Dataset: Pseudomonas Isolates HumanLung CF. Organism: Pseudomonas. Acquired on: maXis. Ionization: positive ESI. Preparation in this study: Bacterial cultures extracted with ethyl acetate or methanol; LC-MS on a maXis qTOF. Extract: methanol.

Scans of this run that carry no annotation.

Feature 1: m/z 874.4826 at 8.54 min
top (over 60%): m/z 199.1314	226.9513	468.9438	579.2677	772.9700
high (25 to 60%): m/z 135.0018	206.9900	271.9740	285.1024	288.9192	332.9458	353.2438	406.9968	424.8943	462.8757	483.2126	622.8929	694.0414	695.8771	706.2391	727.4664	736.8498	738.4871	761.4743	762.8041	771.9415	830.0255	872.5145

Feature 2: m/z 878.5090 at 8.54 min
top (over 60%): m/z 875.4232	876.4523
high (25 to 60%): m/z 217.0859	226.9483	288.9382	447.2868	610.9263	875.4893	876.5681
mid (5 to 25%): m/z 183.9755	196.2445	252.8774	270.9709	373.8520	430.8989	536.9079	571.8217	573.4690	597.4805	601.5239	602.8469	609.2289	664.9736	716.1291	744.7885	753.2666	762.4133	769.7760	786.9833	807.1256	808.8449	831.4648	838.9166	846.3553	850.6730	875.5906

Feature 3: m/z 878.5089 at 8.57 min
top (over 60%): m/z 270.9788	875.4219	876.4573
high (25 to 60%): m/z 108.0442	216.9247	226.9471	238.9327	239.9548	265.9637	288.9180	290.9167	309.9784	315.0219	444.8665	475.1252	515.8114	535.9357	577.1389	584.1960	639.3017	806.4363	874.4195
mid (5 to 25%): m/z 195.7710	302.9325	313.2094	370.0916	464.8426	723.7685	744.8781	746.8996	785.4047	810.7927	875.5576

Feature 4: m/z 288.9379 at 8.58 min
top (over 60%): m/z 175.0642	186.0539	287.1805
high (25 to 60%): m/z 49.0314	85.0739	117.1070	128.8640	133.0050	140.1061	142.1234	146.1144	159.0735	160.1315	173.9817	174.0867	176.0690	177.0683	189.0769	200.1012	207.9960	217.1445	218.1895	220.9315	228.1037	248.8690	254.0621	271.9675	273.2168	274.2274	286.1803	287.1334
mid (5 to 25%): m/z 287.0603

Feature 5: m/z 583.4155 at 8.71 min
top (over 60%): m/z 239.1626	267.1915	437.3201
high (25 to 60%): m/z 87.0432	111.0176	145.9051	158.9655	169.0433	187.0538	188.0592	201.0873	202.0703	214.1089	226.9489	232.0994	269.2084	283.9311	312.1927	314.8734	339.1915	362.9381	372.7792	385.2166	388.2012	393.6850	412.1868	438.3606	440.2329	453.8961	459.7644	490.7333	525.1614	540.4957	580.3629	581.5250	581.9041

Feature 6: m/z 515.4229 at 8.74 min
top (over 60%): m/z 303.1092	513.3403
high (25 to 60%): m/z 146.0855	195.0618	219.1663	313.3045	315.0113	362.9194	365.9998	395.2264	464.8812	472.1635	513.2485	513.2953

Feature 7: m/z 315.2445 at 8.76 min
top (over 60%): m/z 313.2088	313.3558
high (25 to 60%): m/z 110.9610	116.1229	150.1704	169.1812	189.1276	271.0462	271.2329	285.2032	289.9062	292.6771	296.3339	297.7569

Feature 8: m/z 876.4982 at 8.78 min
top (over 60%): m/z 874.4570
high (25 to 60%): m/z 167.9233	173.0748	226.9499	260.9614	265.9637	429.8510	430.8493	456.8980	477.0873	504.0403	536.5668	564.0693	600.6214	619.3030	668.8631	676.8676	760.4859	786.7823	802.1985	857.0447	874.8900

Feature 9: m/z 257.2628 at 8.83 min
top (over 60%): m/z 175.0645
high (25 to 60%): m/z 95.0839	97.1358	101.0572	103.0726	113.0562	115.0770	117.0915	122.0081	125.0940	131.1105	137.8883	139.1113	146.0578	159.1362	163.1494	173.1542	175.0330	184.1078	188.0710	189.0456	195.2005	201.1834	201.8641	205.0938	209.1914	210.1998	233.2524	235.0490	238.2597	248.0819	255.1480	255.2051

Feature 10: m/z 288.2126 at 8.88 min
top (over 60%): m/z 174.0545	175.0633	186.0542	286.1801
high (25 to 60%): m/z 104.0694	126.0964	146.0644	147.0743	175.0961	187.0565	188.0694	189.0829	259.1037	265.3215
mid (5 to 25%): m/z 91.9363	130.0656	140.1048	172.0737	202.0832	207.0300	215.0503	239.9516	249.1420	273.2184	283.9110

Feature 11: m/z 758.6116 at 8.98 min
top (over 60%): m/z 184.0741
mid (5 to 25%): m/z 158.9583	173.0437	176.9944	185.0764	186.0053	195.0001	226.9636	233.2288	236.9382	299.1839	310.9639	315.1071	319.9748	327.2226	332.9407	360.0978	362.9199	405.9263	407.3225	413.2016	464.2213	478.2405	488.8760	504.2422	552.9033	588.3494	589.5140	589.6434	688.9308	698.8203	711.9991	717.4590	718.2454	755.4605	756.4708

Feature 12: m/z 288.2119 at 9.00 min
top (over 60%): m/z 286.1817
high (25 to 60%): m/z 146.0592	174.0541	175.0614	186.0554
mid (5 to 25%): m/z 95.9960	128.1063	138.1782	140.1050	141.0533	146.1169	147.0722	148.0718	160.1268	165.9749	176.0744	176.9890	186.8473	188.0697	200.0704	202.0833	220.9314	266.2950	268.2596	269.2610	273.2156	286.0609	286.1400	286.3133

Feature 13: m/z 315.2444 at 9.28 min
top (over 60%): m/z 199.0083	231.8606	296.3225	312.9426	313.2119
high (25 to 60%): m/z 166.8452	175.0650	186.0570	239.9214	284.0760	313.3643

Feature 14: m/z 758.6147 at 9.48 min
top (over 60%): m/z 184.0734
mid (5 to 25%): m/z 59.9353	129.9822	133.9913	142.9429	146.9807	167.9807	176.9951	184.1079	185.0779	186.0811	195.0063	226.9604	230.9251	247.8533	252.8808	413.2051	414.2055	414.2419	441.2299	465.0444	472.7648	478.2311	480.0997	506.2649	589.5249	591.5325	604.4996	612.2877	710.4016	710.6826	712.5349	719.4718	755.4501	755.5329	756.4584

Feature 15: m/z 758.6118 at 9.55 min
top (over 60%): m/z 184.0733
high (25 to 60%): m/z 478.2291
mid (5 to 25%): m/z 54.0172	98.9088	98.9879	135.1177	147.9868	167.9030	167.9790	176.9971	185.9918	251.2543	281.1793	327.2291	413.2039	414.1978	414.2504	435.1879	437.1835	441.2442	475.2127	487.4651	493.3470	552.5013	576.4612	597.4962	603.7668	607.7871	672.6517	686.4319	687.8818	712.4560	717.4494	717.5580	728.4929	755.4688

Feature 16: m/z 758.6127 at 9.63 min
top (over 60%): m/z 184.0745	185.9926
high (25 to 60%): m/z 167.9802	195.0035	299.1871	327.2375	413.2105	435.1844	441.2333	478.2319	479.2314	506.2632	755.4333
mid (5 to 25%): m/z 50.0087	124.9330	129.9921	164.9256	165.0124	195.9994	205.1879	226.0156	240.2447	270.9776	281.1656	353.2963	359.1732	367.9056	473.8339	482.9156	563.5001	610.1038	715.5014	718.4468	729.4321	747.3268	756.4407

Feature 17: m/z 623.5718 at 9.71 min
top (over 60%): m/z 115.0899	129.9891	137.1325	151.1646	158.9643	192.8978	200.9494	226.9539	353.2928	402.9294	542.0241	582.6204	598.3911	605.5130	606.5400	612.8642
high (25 to 60%): m/z 133.0970	173.0829	220.2164	237.2194	243.1431	254.2591	309.1631	333.2856	340.3583	351.3472	352.2801	369.3134	378.3232	396.3276	420.8770	463.2915	523.4176	553.2682	564.5049	592.2357

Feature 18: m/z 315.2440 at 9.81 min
top (over 60%): m/z 228.0950	244.0251	257.1894	296.3351	304.0317	313.2133	313.3543
high (25 to 60%): m/z 151.1549	175.0622	188.0651	218.7868	232.8886	249.9188	313.0796

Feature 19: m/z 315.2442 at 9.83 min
top (over 60%): m/z 296.3336	313.2165
high (25 to 60%): m/z 161.9903	220.9138	247.0178	248.0978	271.1973	274.8662	297.3250	300.1103	313.0690	313.1676	313.3565
mid (5 to 25%): m/z 142.1543	209.1514	258.1475	294.8196	312.3583

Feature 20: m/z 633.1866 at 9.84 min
top (over 60%): m/z 362.9288
high (25 to 60%): m/z 149.1338	158.9623	218.9192	226.9532	227.9602	247.1930	262.9228	294.9557	343.0137	372.1103	373.0967	393.3542	395.2229	430.9160	432.9297	459.8165	470.1602	474.9263	487.3288	493.4441	538.4496	538.8375	554.3499	567.7951	587.1435	598.3961	629.4107	629.4457	630.5393
mid (5 to 25%): m/z 569.3102	617.4402	631.4568

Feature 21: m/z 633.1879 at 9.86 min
top (over 60%): m/z 158.9623	226.9499	362.9244	430.9162	569.3158
high (25 to 60%): m/z 133.0809	208.0307	223.0570	269.0000	299.0807	300.0690	335.2653	349.2768	355.0677	356.0807	361.2125	372.1050	373.1033	376.0871	384.7015	391.9232	406.3314	414.8579	493.4309	498.8730	504.1841	551.3466	561.6628	563.9899	566.8237	568.8481	594.4506	604.1529	616.9000	617.4290	630.4095

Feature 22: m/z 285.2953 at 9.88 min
top (over 60%): m/z 103.0759	126.0945	135.1224	152.8475	160.1572	175.0641	186.0550	242.1145
high (25 to 60%): m/z 99.0296	103.8566	106.0313	109.0997	111.1143	139.1132	146.0571	147.0686	158.8932	173.1485	177.1137	177.1720	181.0301	188.0679	191.1788	195.1678	200.0847	215.1994	233.2047	243.2322	247.2433	266.2662	267.1532	269.3299

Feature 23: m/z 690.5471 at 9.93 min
top (over 60%): m/z 549.4868
high (25 to 60%): m/z 550.4885	551.4996
mid (5 to 25%): m/z 74.0698	127.1129	177.1612	191.0920	226.1669	226.9514	237.2188	239.2393	280.2654	282.2798	310.2905	313.2780	424.0626	506.1381	521.4575	524.4513	532.0513	548.4864	549.3347	552.5031	603.9815	622.3082	687.3753	688.1371	688.5194
low (up to 5%): m/z 123.1139	135.1153	142.0262	304.2640	311.3007	378.7079	438.3405	553.5003

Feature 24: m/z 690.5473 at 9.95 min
top (over 60%): m/z 549.4870
high (25 to 60%): m/z 550.4866
mid (5 to 25%): m/z 226.9505	280.2557	313.2696	439.2878	551.4979	552.5110	687.4030
low (up to 5%): m/z 239.2368	240.2433	243.9380	265.9575	271.2071	436.2727	488.8671	522.4894	550.7020	619.5217	644.6761

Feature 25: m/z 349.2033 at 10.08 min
top (over 60%): m/z 160.1316	188.1220	204.0351	218.1687	293.7229	302.8804	336.9637	347.1595

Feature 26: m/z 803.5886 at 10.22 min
top (over 60%): m/z 413.2678
high (25 to 60%): m/z 414.2719
mid (5 to 25%): m/z 166.9787	181.0540	216.9807	226.9537	227.9658	230.9253	240.9856	242.9230	244.1121	252.7196	270.9680	287.1861	301.1417	354.3183	355.0977	379.9166	396.9335	415.2693	463.3002	498.8901	511.3618	521.0217	524.8753	529.3839	546.1872	553.4509	563.4996	596.2929	635.9014	672.3987	699.4675	734.4658	799.1823	801.4630

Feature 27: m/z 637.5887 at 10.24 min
top (over 60%): m/z 362.9226
high (25 to 60%): m/z 115.0863	116.0715	158.0816	226.9518	270.9878	305.2889	309.2823	334.3073	353.2931	383.3293	392.3134	430.9150	437.1669	471.9046	499.3799
mid (5 to 25%): m/z 133.0971	141.0629	157.1001	158.9646	171.8967	186.9046	211.1994	215.0946	255.2373	267.0458	268.1589	295.1951	351.3101	359.3094	370.3111	399.3315	460.7388	498.8994	569.3096	623.3511

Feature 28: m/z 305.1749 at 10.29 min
top (over 60%): m/z 260.0205	303.1349
high (25 to 60%): m/z 129.9866	190.0014	197.0842	303.1017

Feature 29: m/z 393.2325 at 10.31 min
top (over 60%): m/z 149.0211	325.2024	391.1956
high (25 to 60%): m/z 129.9844	158.9599	167.0351	191.0946	255.9239	257.0583	274.0023	327.2435	338.1007	362.1883	363.2000	391.0606	391.2809

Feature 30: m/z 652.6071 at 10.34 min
top (over 60%): m/z 115.0859	116.0695
high (25 to 60%): m/z 158.9632	253.3017	333.2876	351.3034	633.5392	648.5401	649.4406	649.5472	650.4153
mid (5 to 25%): m/z 96.0857	116.0888	133.0981	137.0669	137.0975	142.0665	175.1331	230.1125	241.0379	263.2369	297.2802	306.2899	352.2791	353.2809	362.9348	370.3152	371.2984	378.2954	386.9052	429.7188	449.0267	466.4227	515.9111	583.8838	649.3156

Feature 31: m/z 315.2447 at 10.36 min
top (over 60%): m/z 73.9225	106.8439	168.2045	205.9180	241.1397	296.3319	297.0589	313.1002	313.2034	313.2448
high (25 to 60%): m/z 255.1542

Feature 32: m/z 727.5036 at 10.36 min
top (over 60%): m/z 184.0742	589.5165	670.5365	686.4330	725.5383
high (25 to 60%): m/z 121.1021	164.0003	226.9542	236.1208	252.8806	265.9572	272.1512	311.2968	362.2412	369.3416	371.9118	381.2318	425.9982	433.2976	453.9175	472.3017	473.3377	474.3275	513.2614	525.3897	545.2428	567.5193	575.8155	587.5332	641.3607	687.4361	723.7308	724.3893	724.8124	725.4135	725.6269

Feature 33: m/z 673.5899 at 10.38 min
top (over 60%): m/z 670.5178
high (25 to 60%): m/z 216.9280	226.9481	270.9794	337.0773	362.9253	391.2991	413.2745	414.2797	436.1229	469.9171	559.4688	657.4587	670.4031	670.6452	671.4003	671.5297
mid (5 to 25%): m/z 87.9086	137.0653	158.9653	197.9709	214.9689	245.1481	282.9466	312.9667	373.2784	374.2524	381.2748	401.3014	415.2751	439.1905	447.2914	460.9945	601.4462	656.5173	669.5172

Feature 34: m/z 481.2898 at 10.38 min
top (over 60%): m/z 158.9632	177.1081	209.0563	210.0557	267.1528	297.1533	311.2971	359.8032	371.1681	373.2216	413.2638	426.3846	435.2259	441.3070	459.2063	474.2888	477.2789	478.1834	478.4825
high (25 to 60%): m/z 374.3286	479.2320	479.3663

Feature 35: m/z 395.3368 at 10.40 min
top (over 60%): m/z 393.2089
mid (5 to 25%): m/z 120.9906	226.9454	236.2587	237.2659	255.2339	274.3352	281.3158	329.0963	362.1887	372.8374	375.3194	377.7400	393.2986
low (up to 5%): m/z 75.0352	186.0486	192.9834	195.0841	205.9410	213.1844	221.0970	277.2627	296.9956	303.0816	320.1348	337.2308	349.8197	391.0096	392.2854

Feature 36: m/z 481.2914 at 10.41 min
top (over 60%): m/z 232.1240	479.2409
high (25 to 60%): m/z 168.0988	177.1135	199.0894	200.0647	237.1157	243.1275	266.8342	281.0356	297.0881	302.0641	315.0292	343.1167	346.0343	368.0125	439.2948	441.2938	462.2898	463.2100	478.1705	478.2357	479.3693

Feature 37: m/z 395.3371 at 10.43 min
top (over 60%): m/z 393.2098
mid (5 to 25%): m/z 99.8985	158.9607	197.9457	198.1445	226.9484	227.9597	228.9430	242.1420	256.9500	277.8063	284.2265	290.7948	299.1562	327.8846	329.1829	333.3472	350.9630	384.3501	392.8175	393.2923

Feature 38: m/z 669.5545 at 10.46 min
top (over 60%): m/z 311.2919	413.2744	667.4169
high (25 to 60%): m/z 129.9959	137.0673	158.9651	283.2637	373.2950	391.3012	395.2665	414.2770	430.9124	451.3658	469.9226	529.2924	545.3228	559.4677	566.9280	583.8940	655.5235	656.5159
mid (5 to 25%): m/z 226.9489	227.2005	265.9674	331.1462	367.2881	385.3809	415.2674	419.3398	501.9886	514.2725	549.8248	564.8550	589.2813	666.5970	667.7843

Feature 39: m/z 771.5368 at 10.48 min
top (over 60%): m/z 195.0023	226.9514	498.9024
high (25 to 60%): m/z 237.2168	430.9132	566.8925
mid (5 to 25%): m/z 110.0868	158.9651	191.1718	247.9629	270.9679	294.9404	314.2774	345.2686	362.9242	431.9265	488.4667	496.0681	501.9059	516.2682	524.8546	565.2281	577.5326	665.4360	665.6824	669.5070	678.5360	685.3674	700.4618	745.1747	752.4319	767.5845	768.5636	769.4289	769.4957	769.6407

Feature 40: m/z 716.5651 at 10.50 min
top (over 60%): m/z 575.5029
high (25 to 60%): m/z 576.5082	577.5170	578.5209
mid (5 to 25%): m/z 95.0876	135.1169	226.9496	237.2233	308.2938	321.2857	362.9272	430.9102	579.5215	713.4887	714.5002
low (up to 5%): m/z 265.2494	311.2574	339.2920	530.4323	580.5402
